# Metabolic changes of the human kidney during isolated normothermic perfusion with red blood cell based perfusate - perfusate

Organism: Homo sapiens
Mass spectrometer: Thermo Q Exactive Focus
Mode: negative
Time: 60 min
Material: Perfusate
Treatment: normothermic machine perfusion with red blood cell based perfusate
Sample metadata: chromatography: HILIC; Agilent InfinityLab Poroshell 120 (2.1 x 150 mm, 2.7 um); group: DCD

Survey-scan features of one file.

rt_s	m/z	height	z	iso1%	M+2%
1132	428.911	4.1e4	-	-	-
1133	119.000	5.1e4	-	-	-
1133	125.900	3.7e4	-	-	-
1133	356.907	4.9e4	-	-	-
1134	167.983	2.2e5	-	-	-
1134	119.069	5.4e4	-	-	-
1134	344.998	4.3e4	-	-	-
1135	372.867	4.6e4	-	-	-
1135	174.899	4.2e4	-	-	-
1135	254.938	4.5e4	-	-	-
1136	95.980	2.0e5	-	-	-
1136	76.970	9.0e4	-	-	-
1136	298.895	4.5e4	-	-	-
1137	125.900	3.6e4	-	-	-
1137	184.994	1.1e5	1	12	-
1139	114.936	4.1e4	-	-	-
1140	125.900	4.2e4	-	-	-
1140	190.035	3.6e4	-	-	-
1141	332.084	1.4e5	-	-	-
1141	76.970	1.0e5	-	-	-
1142	168.980	1.5e5	-	-	-
1142	111.000	5.6e4	-	-	-
1142	174.899	4.0e4	-	-	-
1142	288.949	3.4e4	-	-	-
1143	188.059	3.4e4	-	-	-
1143	424.077	3.9e4	-	-	-
1144	288.082	9.3e4	-	-	-
1144	95.980	2.1e5	-	-	-
1144	157.005	1.1e5	-	-	-
1145	110.976	3.1e4	-	-	-
1146	76.970	1.0e5	-	-	-
1146	388.893	5.4e4	-	-	-
1147	119.000	5.1e4	-	-	-
1148	76.970	9.8e4	-	-	-
1148	125.900	4.3e4	-	-	-
1148	139.007	3.8e4	-	-	-
1148	213.964	4.7e4	-	-	-
1148	294.831	4.9e4	-	-	-
1149	180.900	1.2e5	-	-	-
1149	316.044	6.5e4	-	-	-
1149	119.070	5.0e4	-	-	-
1149	175.019	3.7e4	-	-	-
1149	96.977	1.2e5	-	-	-
1150	270.889	5.4e4	-	-	-
1150	197.903	5.2e4	-	-	-
1150	78.958	4.2e4	-	-	-
1150	185.154	3.3e4	-	-	-
1151	147.946	4.1e4	-	-	-
1153	78.958	4.1e4	-	-	-
1154	158.952	7.8e4	-	-	-
1154	197.910	3.0e4	-	-	-
1155	350.861	4.6e4	-	-	-
1156	289.076	2.2e5	-	-	-
1156	292.087	7.0e4	-	-	-
1156	214.859	4.3e4	-	-	-
1156	285.919	8.3e4	-	-	-
1157	232.979	1.5e5	-	-	-
1157	174.899	4.9e4	-	-	-
1157	270.062	4.3e4	-	-	-
1157	112.955	4.2e4	-	-	-
1157	78.958	3.6e4	-	-	-
1157	125.900	4.3e4	-	-	-
1158	273.883	2.0e5	-	-	-
1158	217.854	8.5e4	-	-	-
1158	156.012	6.5e4	-	-	-
1159	76.970	1.0e5	-	-	-
1159	286.917	3.9e4	-	-	-
1159	96.977	1.3e5	-	-	-
1159	174.985	3.1e4	-	-	-
1160	236.929	8.4e4	-	-	-
1160	125.900	3.1e4	-	-	-
1161	76.970	9.9e4	-	-	-
1163	76.970	9.5e4	-	-	-
1164	96.977	1.3e5	-	-	-
1165	119.001	4.3e4	-	-	-
1165	96.977	1.3e5	-	-	-
1165	119.000	4.8e4	-	-	-
1165	125.900	3.8e4	-	-	-
1166	289.104	3.0e5	1	13	-
1166	290.078	4.2e4	-	-	-
1167	119.070	4.5e4	-	-	-
1170	125.900	4.1e4	-	-	-
1170	76.970	1.1e5	-	-	-
1171	119.071	3.5e4	-	-	-
1171	119.000	4.6e4	-	-	-
1172	96.977	1.4e5	-	-	-
1172	288.082	1.2e5	-	-	-
1173	96.977	1.3e5	-	-	-
1175	119.069	4.4e4	-	-	-
1176	76.970	1.0e5	-	-	-
1178	76.970	1.1e5	-	-	-
1180	288.082	1.0e5	-	-	-
1180	119.001	4.2e4	-	-	-
1180	147.049	3.1e4	-	-	-
1180	137.035	3.1e4	-	-	-
1180	272.063	1.0e5	-	-	-
1181	125.900	4.2e4	-	-	-
1182	119.070	4.0e4	-	-	-
1182	96.977	1.3e5	-	-	-
1183	159.077	3.1e4	-	-	-
1183	96.977	1.3e5	-	-	-
1185	125.900	4.4e4	-	-	-
1187	132.030	3.1e4	-	-	-
1189	76.970	1.1e5	-	-	-
1190	167.057	1.7e5	-	-	-
1190	125.900	3.7e4	-	-	-
1192	125.900	3.3e4	-	-	-
1192	96.977	1.4e5	-	-	-
1192	76.970	1.1e5	-	-	-
1192	220.971	6.2e4	-	-	-
1195	76.970	1.2e5	-	-	-
1195	119.070	4.4e4	-	-	-
1196	436.059	1.0e5	-	-	-
1196	244.961	7.8e4	-	-	-
1197	348.934	4.2e4	-	-	-
1198	168.050	1.4e5	-	-	-
1198	199.170	7.5e4	1	16	-
1198	249.987	3.3e4	-	-	-
1198	96.977	1.4e5	-	-	-
1198	187.072	3.7e4	-	-	-
1199	118.999	3.9e4	-	-	-
1200	173.957	1.0e5	-	-	-
1200	292.115	4.3e4	-	-	-
1203	96.977	1.4e5	-	-	-
1203	125.900	3.6e4	-	-	-
1205	229.119	7.5e4	-	-	-
1206	96.977	1.6e5	-	-	-
1206	125.900	3.5e4	-	-	-
1207	119.070	3.8e4	-	-	-
1208	555.154	2.2e5	-	-	-
1208	368.081	1.2e5	-	-	-
1208	615.174	7.0e4	-	-	-
1208	232.924	3.7e4	-	-	-
1208	248.989	3.6e4	-	-	-
1210	125.900	3.6e4	-	-	-
1211	556.156	6.3e4	-	-	-
1212	154.947	1.2e5	-	-	-
1212	364.055	8.7e4	-	-	-
1213	557.150	4.1e4	-	-	-
1214	119.000	3.5e4	-	-	-
1215	100.985	1.7e5	-	-	-
1215	237.950	1.2e5	-	-	-
1215	125.900	3.5e4	-	-	-
1216	76.970	1.3e5	-	-	-
1216	119.070	3.7e4	-	-	-
1217	151.026	1.2e5	-	-	-
1217	214.022	3.5e4	-	-	-
1218	144.975	7.6e4	-	-	-
1218	119.000	3.7e4	-	-	-
1219	119.070	3.7e4	-	-	-
1220	125.900	4.4e4	-	-	-
1221	208.934	2.5e5	-	-	-
1221	304.078	5.4e4	-	-	-
1222	76.970	1.3e5	-	-	-
1224	210.932	1.0e5	-	-	-
1224	76.970	1.3e5	-	-	-
1225	157.976	4.8e4	-	-	-
1225	125.900	3.3e4	-	-	-
1228	236.953	9.9e4	-	-	-
1229	96.977	1.5e5	-	-	-
1230	119.070	3.4e4	-	-	-
1230	313.931	5.9e4	-	-	-
1230	140.986	5.3e4	-	-	-
1230	125.900	3.2e4	-	-	-
1231	96.977	1.4e5	-	-	-
1232	76.970	1.4e5	-	-	-
1234	125.900	3.4e4	-	-	-
1235	96.977	1.4e5	-	-	-
1235	76.970	1.2e5	-	-	-
1236	119.000	3.5e4	-	-	-
1237	100.985	1.8e5	-	-	-
1238	96.977	1.5e5	-	-	-
1239	95.980	2.4e5	-	-	-
1239	577.136	3.1e4	-	-	-
1239	125.900	3.7e4	-	-	-
1242	125.900	3.0e4	-	-	-
1243	140.986	5.0e4	-	-	-
1243	76.970	1.4e5	-	-	-
1244	96.977	1.4e5	-	-	-
1244	119.069	3.1e4	-	-	-
1245	76.970	1.4e5	-	-	-
1248	143.915	9.2e4	-	-	-
1249	125.900	3.2e4	-	-	-
1249	76.970	1.3e5	-	-	-
1250	96.977	1.5e5	-	-	-
1251	308.060	1.2e5	-	-	-
1251	370.061	1.5e5	-	-	-
1251	119.000	3.1e4	-	-	-
1253	76.970	1.3e5	-	-	-
1256	96.977	1.4e5	-	-	-
1257	125.900	3.2e4	-	-	-
1258	240.871	4.6e4	-	-	-
1259	76.970	1.4e5	-	-	-
1260	76.970	1.5e5	-	-	-
1261	96.977	1.5e5	-	-	-
1262	125.900	3.1e4	-	-	-
1263	188.965	3.4e4	-	-	-
1267	96.985	4.1e4	-	-	-
1268	76.970	1.4e5	-	-	-
1274	125.900	3.2e4	-	-	-
1275	76.970	1.4e5	-	-	-
1276	96.977	1.4e5	-	-	-
1276	238.870	3.8e4	-	-	-
1278	76.970	1.3e5	-	-	-
1278	162.893	3.6e4	-	-	-
1280	153.992	3.8e4	-	-	-
1280	125.900	3.1e4	-	-	-
1281	237.871	3.2e4	-	-	-
1284	96.977	1.7e5	-	-	-
1286	468.030	5.7e4	-	-	-
1289	257.939	3.6e4	-	-	-
1289	76.970	1.4e5	-	-	-
1294	156.946	4.7e4	-	-	-
1299	96.977	1.4e5	-	-	-
1306	96.977	1.3e5	-	-	-
1308	322.055	1.5e5	-	-	-
1308	324.052	6.0e4	-	-	-
1309	336.898	6.3e4	-	-	-
1313	98.967	6.9e4	-	-	-
1314	96.977	1.4e5	-	-	-
1315	174.956	4.5e4	-	-	-
1317	96.977	1.3e5	-	-	-
1320	96.977	1.3e5	-	-	-
1322	174.956	3.8e4	-	-	-
1324	174.956	3.5e4	-	-	-
1325	96.977	1.3e5	-	-	-
1326	174.955	3.2e4	-	-	-
1327	174.956	3.5e4	-	-	-
1330	248.080	4.0e4	2	33	-
1331	96.977	1.2e5	-	-	-
1333	316.890	5.9e4	-	-	-
1333	293.176	3.5e4	-	-	-
1334	141.011	3.3e4	-	-	-
1337	169.834	7.7e4	-	-	-
1337	96.977	1.2e5	-	-	-
1340	140.986	4.3e4	-	-	-
1340	161.072	3.2e4	-	-	-
1343	167.837	6.3e4	-	-	-
1344	114.934	1.3e5	-	-	-
1344	96.977	1.2e5	-	-	-
1344	136.863	3.1e4	-	-	-
1346	145.051	3.1e4	-	-	-
1349	116.010	5.1e4	-	-	-
1349	404.014	7.0e4	-	-	-
1350	175.124	5.7e4	-	-	-
1350	118.927	8.3e4	-	-	-
1351	196.853	3.9e4	-	-	-
1351	215.138	3.9e4	-	-	-
1352	214.071	2.1e5	-	-	-
1352	276.931	1.2e5	-	-	-
1352	298.913	3.5e4	-	-	-
1352	134.080	3.3e4	-	-	-
1353	140.986	4.6e4	-	-	-
1354	86.000	1.0e5	-	-	-
1355	258.921	4.1e4	-	-	-
1355	205.160	1.8e5	1	17	-
1355	159.075	5.8e4	-	-	-
1355	248.973	2.0e5	-	-	-
1355	96.977	1.2e5	-	-	-
1355	129.092	7.1e4	-	-	-
1355	214.047	4.2e4	-	-	-
1355	171.831	4.1e4	-	-	-
1356	150.075	3.7e4	-	-	-
1357	253.217	1.2e5	-	-	-
1357	180.078	4.6e4	-	-	-
1358	241.217	1.1e5	-	-	-
1358	198.954	6.5e4	-	-	-
1358	270.088	7.0e4	-	-	-
1358	319.152	4.0e4	-	-	-
1358	150.112	3.6e4	-	-	-
1358	394.868	3.5e4	-	-	-
1359	214.135	2.6e5	-	-	-
1359	141.924	4.9e4	-	-	-
1359	214.859	4.9e4	-	-	-
1360	158.939	1.1e5	-	-	-
1360	160.954	7.4e4	-	-	-
1360	311.168	7.2e4	-	-	-
1360	201.122	6.6e4	-	-	-
1360	131.061	3.9e4	-	-	-
1361	134.973	8.8e4	-	-	-
1364	325.184	7.1e4	-	-	-
1364	194.093	4.3e4	-	-	-
1364	126.905	3.5e4	-	-	-
1364	151.051	1.5e5	-	-	-
1365	119.061	6.7e4	-	-	-
1365	245.895	3.7e4	-	-	-
1366	87.045	8.5e4	-	-	-
1366	96.986	7.7e4	-	-	-
1367	371.055	3.5e4	-	-	-
1367	297.153	3.3e4	-	-	-
1367	339.200	4.8e4	-	-	-
1368	178.963	3.4e4	-	-	-
1369	282.252	3.5e4	-	-	-
1369	349.074	1.8e5	-	-	-
1369	339.927	3.4e4	-	-	-
1370	187.107	1.9e5	-	-	-
1370	217.854	1.0e5	-	-	-
1371	189.140	8.3e4	-	-	-
1371	123.022	3.1e4	-	-	-
1371	146.025	5.6e4	-	-	-
1371	137.072	4.6e4	-	-	-
1371	281.248	1.5e5	-	-	-
1371	176.983	8.4e4	-	-	-
1371	101.981	3.4e4	-	-	-
1372	206.942	2.4e5	-	-	-
1372	357.937	4.5e4	-	-	-
1372	275.935	3.5e4	-	-	-
1372	137.892	3.3e4	-	-	-
1372	333.131	3.1e4	-	-	-
1373	158.956	7.4e4	-	-	-
1373	243.899	9.5e4	-	-	-
1373	257.240	3.7e4	-	-	-
1374	284.267	2.4e5	-	-	-
1374	227.202	1.9e5	-	-	-
1374	161.913	1.3e5	-	-	-
1374	294.831	3.6e4	1	30	-
1374	210.088	1.3e5	-	-	-
1375	81.046	1.1e5	-	-	-
1375	194.856	3.9e4	-	-	-
1375	269.248	6.6e4	-	-	-
1376	96.977	1.1e5	-	-	-
1376	101.061	1.0e5	-	-	-
1376	111.020	9.6e4	-	-	-
1376	115.076	8.8e4	-	-	-
1377	148.096	8.8e4	-	-	-
1377	123.989	6.7e4	-	-	-
1377	118.005	3.7e4	-	-	-
1378	123.056	2.1e5	-	-	-
1378	172.088	9.2e4	-	-	-
1378	164.091	4.1e4	-	-	-
1378	228.205	3.7e4	-	-	-
1378	84.009	1.2e5	-	-	-
1378	160.935	4.6e4	-	-	-
1378	192.078	4.0e4	-	-	-
1378	209.130	3.8e4	-	-	-
1379	135.895	1.3e5	-	-	-
1379	145.077	1.1e5	-	-	-
1379	161.108	9.0e4	-	-	-
1379	183.097	6.6e4	-	-	-
1379	221.104	1.6e5	-	-	-
1379	132.900	7.0e4	-	-	-
1380	83.033	1.1e5	-	-	-
1380	146.966	2.6e5	-	-	-
1380	132.868	1.4e5	-	-	-
1380	235.120	4.6e4	-	-	-
1401	322.055	1.4e5	-	-	-
1401	324.052	5.4e4	-	-	-
1403	243.899	7.3e4	-	-	-
1403	154.947	5.7e4	-	-	-
1403	173.957	5.4e4	1	16	-
1403	174.954	3.7e4	-	-	-
1404	232.924	8.4e4	-	-	-
1404	83.025	6.7e4	-	-	-
1404	106.041	3.3e4	-	-	-
1404	232.979	3.3e4	-	-	-
1405	133.066	1.2e5	-	-	-
1405	339.927	3.6e4	1	14	-
1405	220.179	3.2e4	-	-	-
1408	234.820	3.3e4	-	-	-
1408	217.854	3.1e5	-	-	-
1408	316.779	7.3e4	1	35	-
1408	295.831	6.9e4	-	-	-
1408	394.867	4.5e4	1	27	19
1408	404.014	2.0e5	1	21	9
1409	294.831	2.9e5	-	-	-
1409	219.175	2.0e5	-	-	-
1409	214.859	1.3e5	-	-	-
1409	218.852	7.3e4	-	-	-
1409	156.921	4.1e4	-	-	-
1410	96.970	8.5e4	-	-	-
1410	151.051	6.8e4	-	-	-
1410	316.890	6.2e4	1	22	15
1410	371.055	3.1e4	-	-	-
1410	149.108	2.8e5	1	9	-
1410	158.072	2.4e5	1	10	-
1410	229.051	1.9e5	1	12	-
1410	149.072	1.9e5	-	-	-
1410	195.906	1.8e5	-	-	-
1410	200.119	1.7e5	1	13	-
1410	163.088	1.7e5	-	-	-
1410	133.077	1.4e5	-	-	-
1410	95.980	1.3e5	-	-	-
1410	201.906	1.2e5	-	-	-
1410	205.160	1.2e5	-	-	-
1410	158.939	1.1e5	-	-	-
1410	272.883	1.1e5	-	-	-
1410	160.935	1.1e5	-	-	-
1410	87.045	9.9e4	-	-	-
1410	214.135	9.2e4	-	-	-
1410	187.051	8.8e4	-	-	-
1410	206.942	8.5e4	-	-	-
1410	152.035	7.8e4	-	-	-
1410	99.006	7.5e4	-	-	-
1410	221.104	7.3e4	1	9	-
1410	210.088	6.6e4	-	-	-
1410	192.911	5.7e4	-	-	-
1410	357.937	5.4e4	1	21	-
1410	232.925	4.6e4	-	-	-
1410	196.903	4.5e4	-	-	-
1410	84.009	4.5e4	-	-	-
